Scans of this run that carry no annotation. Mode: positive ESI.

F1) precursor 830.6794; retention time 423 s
strong (>30%): 830.6829 184.0735
medium (5-30%): 812.6694 786.5872
weak (<5%): 824.5682 810.5999 810.5728 786.6302 772.6065 772.5859 562.3292 526.3168 507.3546 465.3403 185.0755

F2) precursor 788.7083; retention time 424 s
strong (>30%): 185.0761 184.0732
medium (5-30%): 786.0748 186.0779
weak (<5%): 125.0002

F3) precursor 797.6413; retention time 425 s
strong (>30%): 786.5976 184.0736
medium (5-30%): 789.6117 788.6087 787.6048 749.5057 625.5176 185.0764
weak (<5%): 790.6061 656.5601

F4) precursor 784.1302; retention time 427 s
strong (>30%): 184.0731
medium (5-30%): 762.5901 761.5873 185.0762
weak (<5%): 763.5889 760.5781

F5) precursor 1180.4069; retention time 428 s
strong (>30%): 787.6032 786.6010
medium (5-30%): 788.6068 184.0730

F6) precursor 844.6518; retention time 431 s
strong (>30%): 786.6009
medium (5-30%): 844.6523 184.0736

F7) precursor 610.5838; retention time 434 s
strong (>30%): 610.5880 575.4948
medium (5-30%): 593.5026 574.4902 339.2791 338.2776 313.2638 312.2618 311.2574 59.0630
weak (<5%): 608.6277 573.6654 573.4930 534.5270 337.2739 283.2655 264.2648

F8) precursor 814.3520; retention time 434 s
strong (>30%): 184.0733
medium (5-30%): 186.0774 185.0763
weak (<5%): 812.6164 124.9999

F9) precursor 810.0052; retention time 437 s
strong (>30%): 184.0729
medium (5-30%): 789.6121 788.6055 787.5987 786.6032 750.5134 626.5210

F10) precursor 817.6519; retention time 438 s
strong (>30%): 759.6365 184.0728
medium (5-30%): 758.5201
weak (<5%): 186.0777

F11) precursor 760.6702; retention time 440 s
strong (>30%): 185.0762 184.0732
medium (5-30%): 758.1909 742.6291
weak (<5%): 125.0001

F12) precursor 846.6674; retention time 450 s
strong (>30%): 788.6172
medium (5-30%): 846.6566 184.0737

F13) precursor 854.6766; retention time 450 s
strong (>30%): 796.6225
medium (5-30%): 854.6740 184.0733

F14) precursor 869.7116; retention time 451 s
strong (>30%): 811.6669
medium (5-30%): 869.7188 811.5953 184.0733

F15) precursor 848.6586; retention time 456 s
strong (>30%): 848.6528
medium (5-30%): 790.6220 184.0733
weak (<5%): 845.9305 789.6188

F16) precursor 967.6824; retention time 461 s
strong (>30%): 773.6500
medium (5-30%): 967.6774 184.0732

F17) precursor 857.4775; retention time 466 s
strong (>30%): 857.4819 799.6657
medium (5-30%): 195.0356 184.0732

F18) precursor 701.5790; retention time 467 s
strong (>30%): 701.5762
medium (5-30%): 184.0745 59.0638
weak (<5%): 683.5570 427.3258

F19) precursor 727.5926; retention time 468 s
strong (>30%): 686.4622 686.4322 59.0760 59.0637
medium (5-30%): 709.5888 667.4343

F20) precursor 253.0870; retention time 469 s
strong (>30%): 195.0362 116.9687 59.0632
medium (5-30%): 253.0892 134.9799

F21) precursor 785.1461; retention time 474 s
strong (>30%): 766.6507 604.6042 264.2678 184.0732
medium (5-30%): 767.6727 767.6495 605.6049 588.5837 586.5955 282.2752
weak (<5%): 782.5600 772.2620 574.5869 252.2592

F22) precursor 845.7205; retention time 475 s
strong (>30%): 787.6679
medium (5-30%): 845.7202 184.0739

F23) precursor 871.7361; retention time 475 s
strong (>30%): 813.6849
medium (5-30%): 871.7372 184.0737

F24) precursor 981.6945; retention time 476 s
strong (>30%): 787.6674
medium (5-30%): 981.6912 184.0736

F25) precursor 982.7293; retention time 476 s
strong (>30%): 788.6701
medium (5-30%): 788.6031 787.6682 184.0734

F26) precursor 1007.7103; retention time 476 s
strong (>30%): 813.6835
medium (5-30%): 1007.7130 184.0736

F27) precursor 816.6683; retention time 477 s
strong (>30%): 758.5670 184.0733
medium (5-30%): 654.6403 636.6272 186.0780 185.0768
weak (<5%): 814.0656 798.6857

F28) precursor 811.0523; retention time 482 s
strong (>30%): 792.6706 751.5801 630.6190
medium (5-30%): 648.6304 627.5880 612.6060 264.2689 262.2536 184.0737
weak (<5%): 750.5808 626.5874

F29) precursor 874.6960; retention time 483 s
strong (>30%): 816.6490 184.0732
weak (<5%): 815.6968

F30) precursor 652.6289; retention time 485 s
strong (>30%): 652.6351
medium (5-30%): 634.6132 603.5312 339.2924 59.0628
weak (<5%): 635.5509 617.5369 603.5541 576.5759 355.3236

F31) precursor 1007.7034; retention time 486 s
strong (>30%): 813.6841
medium (5-30%): 1007.7087 184.0734

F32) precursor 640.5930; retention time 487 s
strong (>30%): 605.5398 340.2924
medium (5-30%): 623.5483 341.2964 339.2893
weak (<5%): 604.5314

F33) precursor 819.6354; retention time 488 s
strong (>30%): 761.5912 184.0749
medium (5-30%): 815.7042 814.7099 814.6796 813.6739 803.6924 801.6912 760.6071 760.5352 636.6296
weak (<5%): 817.0621 817.0238 802.6652 761.6690 760.6411 186.0779 185.0773

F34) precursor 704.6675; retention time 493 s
strong (>30%): 704.6674
medium (5-30%): 628.5997 184.0717 59.0633
weak (<5%): 646.5989 185.0758

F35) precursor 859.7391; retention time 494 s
strong (>30%): 801.6835
medium (5-30%): 859.7344 184.0731

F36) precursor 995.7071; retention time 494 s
strong (>30%): 801.6830
medium (5-30%): 995.7123 184.0739

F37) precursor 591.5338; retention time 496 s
strong (>30%): 591.5362
medium (5-30%): 550.6312 533.3486 59.0629
weak (<5%): 574.3464 573.5917 445.0166 427.0093 264.2690 250.2546 60.0655 59.0895

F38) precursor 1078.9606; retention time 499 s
strong (>30%): 548.5038 475.4129
medium (5-30%): 531.4775 419.3537
weak (<5%): 167.0708

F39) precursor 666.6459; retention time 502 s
strong (>30%): 666.6447
medium (5-30%): 648.6261 631.5641 311.2955 59.0632
weak (<5%): 649.5645 649.3078 630.6140 590.5886 369.3442 337.2738 300.2883 282.2805 264.2675

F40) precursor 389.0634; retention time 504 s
strong (>30%): 195.0365
medium (5-30%): 389.0655 371.0545 116.9684
weak (<5%): 134.9789

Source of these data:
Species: Homo sapiens
Sample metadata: method: positive mode; treatment: before aromatase inhibitor therapy; material: serum; clinical group: no significant arthralgia, stayed on therapy; time: baseline
Dataset: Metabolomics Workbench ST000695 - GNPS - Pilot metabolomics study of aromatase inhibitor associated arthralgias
